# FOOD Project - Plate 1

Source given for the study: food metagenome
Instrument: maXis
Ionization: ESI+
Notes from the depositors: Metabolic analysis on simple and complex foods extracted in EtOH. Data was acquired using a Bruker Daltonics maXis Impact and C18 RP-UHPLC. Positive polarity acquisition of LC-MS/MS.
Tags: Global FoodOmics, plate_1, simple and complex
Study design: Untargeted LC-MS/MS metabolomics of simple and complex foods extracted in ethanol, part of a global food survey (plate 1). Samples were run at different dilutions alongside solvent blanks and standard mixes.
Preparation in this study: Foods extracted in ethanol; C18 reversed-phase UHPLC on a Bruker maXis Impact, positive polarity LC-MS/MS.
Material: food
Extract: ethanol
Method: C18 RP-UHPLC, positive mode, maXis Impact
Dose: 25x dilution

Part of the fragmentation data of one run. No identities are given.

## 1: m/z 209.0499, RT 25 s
>30%: [164.0708]
10-30%: [98.9757	110.9763	146.9979	165.0730]
<10%: [116.9861	118.0654	119.0495	128.9846	137.0613	146.0629	149.0556]

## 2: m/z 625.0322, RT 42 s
>30%: [622.0293]
10-30%: [540.0063	623.0316]
<10%: [331.9546	393.9708	413.9760	415.9727	455.9878	475.9941	477.9899	541.0089	558.0166]

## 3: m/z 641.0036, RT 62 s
>30%: [602.0251]

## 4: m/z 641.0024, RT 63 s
>30%: [602.0253]

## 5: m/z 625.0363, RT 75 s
>30%: [622.0291]
10-30%: [540.0062	623.0321]
<10%: [393.9704	413.9766	415.9725	455.9871	475.9937	477.9889	541.0084	558.0165]

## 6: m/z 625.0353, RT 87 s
>30%: [622.0293]
10-30%: [540.0057	623.0322]
<10%: [331.9540	393.9704	413.9767	415.9723	455.9875	475.9936	477.9897	541.0090	558.0167]

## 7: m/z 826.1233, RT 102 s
>30%: [188.0708	622.0280]
10-30%: [205.0967	623.0314]
<10%: [146.0600	189.0742	203.0526	206.1044	621.9233	624.0277	644.0097]

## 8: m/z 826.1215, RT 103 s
>30%: [622.0284]
10-30%: [188.0703	205.0973	623.0345]
<10%: [146.0593	189.0720	203.0524	206.1010	621.8758	624.0311	644.0097]

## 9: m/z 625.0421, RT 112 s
>30%: [622.0294]
10-30%: [540.0061	623.0320]
<10%: [393.9704	413.9769	415.9724	455.9873	475.9933	477.9900	541.0082	558.0166]

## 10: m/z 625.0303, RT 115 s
>30%: [622.0290]
10-30%: [540.0060	623.0320]
<10%: [393.9703	413.9767	415.9720	455.9870	475.9933	477.9890	541.0092	558.0157]

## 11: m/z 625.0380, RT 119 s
>30%: [622.0296]
10-30%: [540.0065	623.0322]
<10%: [393.9709	413.9768	415.9728	455.9875	475.9929	477.9900	541.0095	558.0175]

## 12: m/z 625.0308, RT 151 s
>30%: [622.0296]
10-30%: [540.0060	623.0319]
<10%: [393.9703	413.9761	415.9728	455.9876	475.9933	477.9886	541.0101	558.0161]

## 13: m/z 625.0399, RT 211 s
>30%: [622.0290]
10-30%: [540.0065	623.0322]
<10%: [393.9706	413.9770	415.9720	455.9868	475.9933	477.9893	541.0085	558.0165]

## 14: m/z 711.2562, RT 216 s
>30%: [181.0864	207.0651	224.0921	308.0898]
10-30%: [162.0237	179.0479	182.0903	192.0701	225.0957	233.0622	404.1748]
<10%: [196.0989	310.0845	622.0343]

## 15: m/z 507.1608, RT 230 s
>30%: [138.0546	194.0806	370.1134]
10-30%: [110.0594	120.0442	195.0814	371.1125]
<10%: [278.1045	313.1144]

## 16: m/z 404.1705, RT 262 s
>30%: [147.0435	175.0390	207.0653]
10-30%: [119.0501	176.0430	208.0677]
<10%: [91.0552	120.0520	145.0306	148.0481	157.0401	179.0710	181.0855	209.0687]

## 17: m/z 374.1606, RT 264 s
>30%: [119.0495	147.0434	175.0389	207.0654]
10-30%: [151.0738]
<10%: [91.0555	148.0476	157.0418	176.0424	177.0443	179.0691	208.0686	269.9383	353.9637]

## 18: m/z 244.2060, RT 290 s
>30%: [228.2313	244.2069]
10-30%: [88.0773	106.0874	202.2146]
<10%: [70.0680	172.1105	173.1202	184.2151	228.1731]

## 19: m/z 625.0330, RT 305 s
>30%: [622.0289]
10-30%: [540.0058	623.0315]
<10%: [331.9536	393.9699	413.9761	415.9716	455.9865	475.9931	477.9889	541.0074	558.0169]

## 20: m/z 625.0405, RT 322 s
>30%: [622.0291]
10-30%: [540.0059	623.0320]
<10%: [393.9710	413.9777	415.9720	455.9867	475.9932	477.9893	541.0103	558.0170]

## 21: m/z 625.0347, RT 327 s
>30%: [622.0290]
10-30%: [540.0060	623.0319]
<10%: [393.9701	413.9767	415.9714	455.9879	475.9945	477.9897	541.0092	558.0162]

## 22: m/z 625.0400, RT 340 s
>30%: [622.0288]
10-30%: [540.0059	623.0319]
<10%: [393.9705	413.9770	415.9730	455.9880	475.9941	477.9878	541.0084	558.0154]

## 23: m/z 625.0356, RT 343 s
>30%: [622.0293]
10-30%: [540.0061	623.0320]
<10%: [331.9533	393.9706	413.9765	415.9719	455.9866	475.9929	477.9894	541.0071	558.0173]

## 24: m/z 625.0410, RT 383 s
>30%: [622.0289]
10-30%: [540.0054	623.0322]
<10%: [331.9525	393.9703	413.9772	415.9724	455.9868	475.9934	477.9891	541.0072	558.0162]

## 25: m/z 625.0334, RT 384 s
>30%: [622.0294]
10-30%: [540.0063	623.0320]
<10%: [331.9530	393.9702	413.9775	415.9723	455.9876	475.9933	477.9895	541.0103	558.0169]

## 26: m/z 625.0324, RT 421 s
>30%: [622.0290]
10-30%: [540.0065	623.0325]
<10%: [393.9699	413.9769	415.9724	455.9874	475.9940	477.9890	541.0098	558.0153]

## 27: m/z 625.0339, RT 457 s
>30%: [622.0292]
10-30%: [540.0055	623.0321]
<10%: [393.9704	413.9774	415.9714	455.9880	475.9944	477.9896	541.0096	558.0170]

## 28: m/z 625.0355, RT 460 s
>30%: [622.0294]
10-30%: [540.0056	623.0327]
<10%: [393.9707	413.9767	415.9727	455.9875	475.9932	477.9893	541.0096	558.0156]

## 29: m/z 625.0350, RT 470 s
>30%: [622.0291]
10-30%: [540.0059	623.0322]
<10%: [393.9703	413.9760	415.9729	455.9876	475.9931	477.9891	541.0101	558.0167]

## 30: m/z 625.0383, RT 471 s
>30%: [622.0291]
10-30%: [540.0058	623.0316]
<10%: [393.9702	413.9763	415.9726	455.9865	475.9936	477.9886	541.0078	558.0158]

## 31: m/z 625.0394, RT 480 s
>30%: [622.0293]
10-30%: [540.0061	623.0323]
<10%: [331.9528	393.9720	413.9760	415.9723	455.9881	475.9939	477.9890	541.0091	558.0157]

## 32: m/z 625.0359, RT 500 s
>30%: [622.0293]
10-30%: [540.0059	623.0322]
<10%: [331.9541	393.9704	413.9771	415.9723	455.9876	475.9941	477.9885	541.0094	558.0168]

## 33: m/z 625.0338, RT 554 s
>30%: [622.0289]
10-30%: [540.0057	623.0317]
<10%: [393.9698	413.9779	415.9719	455.9875	475.9931	477.9890	541.0094	558.0166]

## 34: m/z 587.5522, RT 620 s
>30%: [587.5485]
10-30%: [558.0173]
<10%: [586.0435]

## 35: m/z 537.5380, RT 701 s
>30%: [282.2797]
10-30%: [281.2927	283.2845	299.3081]
<10%: [300.3080	537.5352]

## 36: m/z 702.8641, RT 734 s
>30%: [226.9514]
10-30%: [158.9645	362.9274]
<10%: [90.9776	227.9548	294.9390	430.9127]
